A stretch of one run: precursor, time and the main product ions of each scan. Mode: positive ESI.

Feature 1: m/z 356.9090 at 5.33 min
m/z | 288.9218 | 220.9349 | 158.9641 | 96.9174 | 90.9767 | 85.0286 | 81.0560 | 74.9046
rel. int. | 17 | 48 | 5 | 3 | 100 | 5 | 2 | 3

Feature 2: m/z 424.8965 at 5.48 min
m/z | 400.2295 | 338.8117 | 288.9214 | 220.9348 | 184.1388 | 165.1558 | 152.1125 | 138.0714 | 90.9767
rel. int. | 4 | 4 | 31 | 71 | 3 | 3 | 4 | 4 | 100

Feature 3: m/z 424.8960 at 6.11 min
m/z | 289.9196 | 288.9217 | 220.9348 | 90.9766
rel. int. | 3 | 32 | 64 | 100

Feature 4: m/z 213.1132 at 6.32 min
m/z | 213.1145 | 149.9405 | 143.9975 | 129.9788 | 88.9527 | 88.0758 | 84.9599 | 83.0219 | 82.9450 | 63.9234
rel. int. | 100 | 9 | 6 | 5 | 23 | 58 | 5 | 7 | 11 | 5

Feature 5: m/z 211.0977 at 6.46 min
m/z | 211.0983 | 147.9898 | 142.8491 | 124.9746 | 88.9527 | 86.9559 | 80.9480
rel. int. | 100 | 24 | 6 | 7 | 66 | 7 | 67

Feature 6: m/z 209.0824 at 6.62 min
m/z | 209.0825 | 162.0076 | 149.0599 | 145.0007 | 143.9969 | 125.9862 | 120.9808 | 102.9703 | 84.9598
rel. int. | 5 | 5 | 2 | 2 | 34 | 13 | 8 | 21 | 100

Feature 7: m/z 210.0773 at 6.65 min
m/z | 210.0779 | 192.1012 | 146.0302 | 145.0006 | 143.9966 | 126.9896 | 125.9859 | 120.9805 | 117.9591 | 104.9660 | 102.9704 | 87.0441 | 86.9559 | 85.9631 | 84.9597 | 80.9479 | 64.0164
rel. int. | 67 | 8 | 7 | 24 | 21 | 5 | 7 | 6 | 7 | 5 | 11 | 6 | 21 | 10 | 100 | 41 | 5

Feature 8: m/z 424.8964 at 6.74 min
m/z | 288.9212 | 220.9347 | 158.9644 | 90.9766 | 85.0283
rel. int. | 32 | 74 | 2 | 100 | 3

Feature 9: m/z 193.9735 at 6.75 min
m/z | 135.0440 | 107.0491 | 58.0656
rel. int. | 100 | 5 | 30

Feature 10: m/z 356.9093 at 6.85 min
m/z | 288.9218 | 220.9554 | 220.9347 | 158.9640 | 90.9766 | 80.9480
rel. int. | 18 | 3 | 62 | 3 | 100 | 2

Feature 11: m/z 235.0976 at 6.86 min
m/z | 235.0984 | 170.9579 | 152.9467 | 117.9977 | 99.9872 | 58.9609 | 57.0704
rel. int. | 100 | 21 | 8 | 7 | 5 | 7 | 7

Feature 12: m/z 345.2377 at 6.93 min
m/z | 345.2379 | 297.7107 | 241.2357 | 231.1584 | 129.9876 | 90.9767 | 51.9463
rel. int. | 100 | 3 | 3 | 4 | 5 | 55 | 3

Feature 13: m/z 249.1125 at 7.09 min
m/z | 249.1137 | 187.8093 | 186.7763 | 143.9966 | 84.9600
rel. int. | 100 | 5 | 6 | 10 | 6

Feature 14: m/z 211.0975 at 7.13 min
m/z | 211.0984 | 203.1855 | 171.0661 | 170.0719 | 166.1958 | 151.0408 | 147.9888 | 88.9526 | 80.9480
rel. int. | 100 | 3 | 4 | 4 | 4 | 4 | 6 | 19 | 19

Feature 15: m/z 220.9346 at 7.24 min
m/z | 90.9767 | 80.9480
rel. int. | 100 | 2

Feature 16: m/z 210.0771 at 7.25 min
m/z | 210.0788 | 156.1980 | 145.0010 | 143.9971 | 117.9601 | 102.9707 | 86.9561 | 85.9636 | 84.9599 | 80.9483 | 60.0813 | 59.9935 | 51.0722
rel. int. | 100 | 5 | 5 | 16 | 8 | 6 | 6 | 4 | 42 | 23 | 4 | 3 | 3

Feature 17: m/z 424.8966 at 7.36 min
m/z | 288.9205 | 220.9348 | 90.9766
rel. int. | 27 | 63 | 100

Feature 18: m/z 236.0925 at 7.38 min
m/z | 236.0936 | 208.0849 | 172.9772 | 108.8931
rel. int. | 100 | 6 | 11 | 6

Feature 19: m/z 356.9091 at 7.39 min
m/z | 288.9212 | 220.9348 | 198.9416 | 141.9635 | 90.9767 | 80.9481
rel. int. | 17 | 51 | 3 | 2 | 100 | 2

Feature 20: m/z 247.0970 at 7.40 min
m/z | 247.0979 | 124.0869 | 121.0234 | 107.9670
rel. int. | 27 | 100 | 5 | 9

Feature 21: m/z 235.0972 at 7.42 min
m/z | 235.0981 | 177.1081 | 170.9579 | 154.8308 | 152.9478 | 123.8724 | 118.0862 | 93.0976 | 71.9357
rel. int. | 100 | 4 | 17 | 4 | 5 | 4 | 4 | 4 | 4

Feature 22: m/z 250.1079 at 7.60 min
m/z | 250.1089 | 213.8334 | 182.8955 | 120.9436 | 68.8787
rel. int. | 100 | 4 | 6 | 5 | 3

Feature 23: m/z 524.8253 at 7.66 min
m/z | 320.8629 | 308.6757 | 269.9283 | 252.8764 | 189.0290 | 184.8889 | 90.9767 | 82.0598 | 70.0376 | 64.9775
rel. int. | 42 | 8 | 7 | 66 | 10 | 100 | 15 | 8 | 6 | 8

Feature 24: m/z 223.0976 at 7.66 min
m/z | 223.0983 | 200.9723 | 177.9562 | 166.8305 | 159.9691 | 158.9725 | 156.9823 | 155.9745 | 141.9586 | 140.9612 | 137.9634 | 132.9583 | 131.9742 | 113.9637 | 112.9668
rel. int. | 100 | 23 | 20 | 2 | 28 | 5 | 10 | 33 | 20 | 4 | 3 | 5 | 11 | 27 | 5

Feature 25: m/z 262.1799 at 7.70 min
m/z | 262.1797 | 90.9768 | 80.9480 | 58.0655
rel. int. | 87 | 100 | 8 | 15

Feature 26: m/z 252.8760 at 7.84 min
m/z | 211.0985 | 185.8890 | 184.8890
rel. int. | 3 | 3 | 100

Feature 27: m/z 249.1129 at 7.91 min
m/z | 249.1140 | 65.9419
rel. int. | 100 | 4

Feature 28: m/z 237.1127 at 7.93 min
m/z | 237.1139 | 220.0892 | 210.0754 | 172.9769 | 112.9866 | 52.9243
rel. int. | 100 | 5 | 5 | 6 | 4 | 3

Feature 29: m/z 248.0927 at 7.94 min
m/z | 248.0931 | 238.7738 | 175.2033 | 124.0870 | 110.1206 | 107.9667 | 63.9535 | 61.9848
rel. int. | 100 | 6 | 6 | 76 | 6 | 32 | 5 | 6

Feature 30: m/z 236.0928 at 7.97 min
m/z | 236.0934 | 211.8740 | 111.0880 | 100.1351
rel. int. | 100 | 4 | 4 | 4

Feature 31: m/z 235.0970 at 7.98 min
m/z | 235.0982 | 170.9578 | 109.0358 | 95.9171
rel. int. | 100 | 7 | 7 | 4

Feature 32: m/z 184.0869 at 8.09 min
m/z | 184.0869 | 161.9694 | 159.9689 | 150.9775 | 143.9594 | 141.9834 | 140.9959 | 139.9880 | 135.9907 | 133.9746 | 132.9668 | 131.9743 | 118.9675 | 117.9797 | 116.9719 | 115.9640 | 114.9562 | 113.9635 | 98.9613 | 92.9482 | 75.9457 | 74.9378
rel. int. | 32 | 22 | 2 | 5 | 2 | 7 | 5 | 15 | 2 | 11 | 35 | 9 | 7 | 100 | 54 | 30 | 36 | 15 | 5 | 2 | 4 | 5
